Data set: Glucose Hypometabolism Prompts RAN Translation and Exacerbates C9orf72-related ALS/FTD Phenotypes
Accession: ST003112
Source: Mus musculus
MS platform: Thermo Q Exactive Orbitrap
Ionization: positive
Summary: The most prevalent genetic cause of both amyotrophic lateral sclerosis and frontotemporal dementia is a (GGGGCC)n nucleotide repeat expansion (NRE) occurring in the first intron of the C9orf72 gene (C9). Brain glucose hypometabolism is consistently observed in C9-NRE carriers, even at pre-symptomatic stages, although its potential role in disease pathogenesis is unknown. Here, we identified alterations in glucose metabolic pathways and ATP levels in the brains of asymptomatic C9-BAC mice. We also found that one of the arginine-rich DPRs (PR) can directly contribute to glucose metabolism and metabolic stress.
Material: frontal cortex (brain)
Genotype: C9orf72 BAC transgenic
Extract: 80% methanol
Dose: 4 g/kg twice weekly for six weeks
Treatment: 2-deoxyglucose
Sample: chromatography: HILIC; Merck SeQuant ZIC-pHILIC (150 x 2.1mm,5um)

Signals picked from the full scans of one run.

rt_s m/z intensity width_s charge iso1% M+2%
953 136.087 3.4e4 283 - - -
953 151.058 3.2e4 174 - - -
954 74.060 2.4e5 352 - - -
954 92.070 4.3e4 194 - - -
956 111.091 3.0e4 323 - - -
957 174.075 2.3e4 120 - - -
962 406.144 5.1e4 15 - - -
964 116.081 4.1e4 45 - - -
965 400.886 2.7e4 107 - - -
966 175.112 5.3e4 15 - - -
968 188.175 1.6e5 121 - - -
968 128.081 7.9e4 195 - - -
968 598.066 4.5e4 15 - - -
972 142.948 1.3e5 139 - - -
977 222.004 4.0e4 116 - - -
978 204.119 9.5e4 29 - - -
978 322.909 3.5e4 119 - - -
978 242.906 2.6e4 105 - - -
980 220.925 5.4e4 137 - - -
986 185.114 8.1e4 107 - - -
988 100.112 6.5e4 356 - - -
990 262.981 2.7e4 89 - - -
992 164.929 1.1e5 101 - - -
996 158.164 3.3e4 165 - - -
998 106.971 2.8e4 102 - - -
1000 393.296 6.4e4 106 - - -
1011 106.045 3.2e4 129 - - -
1015 146.018 3.2e4 97 - - -
1016 128.953 4.1e5 94 - - -
1016 210.956 2.8e4 81 - - -
1019 225.071 3.0e4 260 - - -
1020 186.995 4.0e4 92 - - -
1024 104.992 7.8e4 100 - - -
1024 234.917 2.5e4 80 - - -
1025 418.891 3.0e4 78 - - -
1027 228.063 2.7e4 140 - - -
1027 454.867 2.6e4 121 - - -
1028 144.927 6.3e4 103 - - -
1031 153.065 3.8e4 49 - - -
1032 374.902 5.6e4 84 - - -
1032 163.127 4.3e4 47 - - -
1038 146.165 7.8e4 86 - - -
1038 155.053 4.7e4 78 - - -
1039 90.091 1.4e5 356 - - -
1039 168.945 6.4e4 89 - - -
1039 257.098 4.3e4 54 - - -
1039 193.094 3.4e4 35 - - -
1040 166.113 2.5e4 32 - - -
1042 163.125 4.4e4 113 - - -
1042 185.049 2.4e4 131 - - -
1042 536.860 2.3e4 77 - - -
1044 261.120 7.6e4 88 - - -
1044 250.050 7.5e4 61 - - -
1044 405.198 7.4e4 89 - - -
1044 452.879 5.6e4 98 - - -
1044 235.080 3.8e4 77 - - -
1046 344.057 9.6e4 11 - - -
1046 351.936 5.6e4 110 - - -
1046 258.021 4.5e4 106 - - -
1046 163.139 4.0e4 105 - - -
1047 322.076 2.4e5 11 1 13 -
1047 203.060 1.3e5 94 - - -
1047 162.034 7.5e4 92 - - -
1047 375.936 3.2e4 120 - - -
1047 366.040 2.9e4 11 - - -
1048 100.075 2.0e5 397 - - -
1048 245.070 4.0e4 76 - - -
1050 88.075 2.2e5 349 - - -
1050 96.044 1.4e5 330 - - -
1050 102.127 1.1e5 369 - - -
1050 240.011 8.9e4 120 - - -
1050 88.112 6.8e4 257 - - -
1050 275.977 6.4e4 101 - - -
1050 293.988 5.4e4 140 - - -
1050 212.148 5.1e4 55 - - -
1050 239.027 3.6e4 89 - - -
1266 165.050 4.5e4 11 - - -
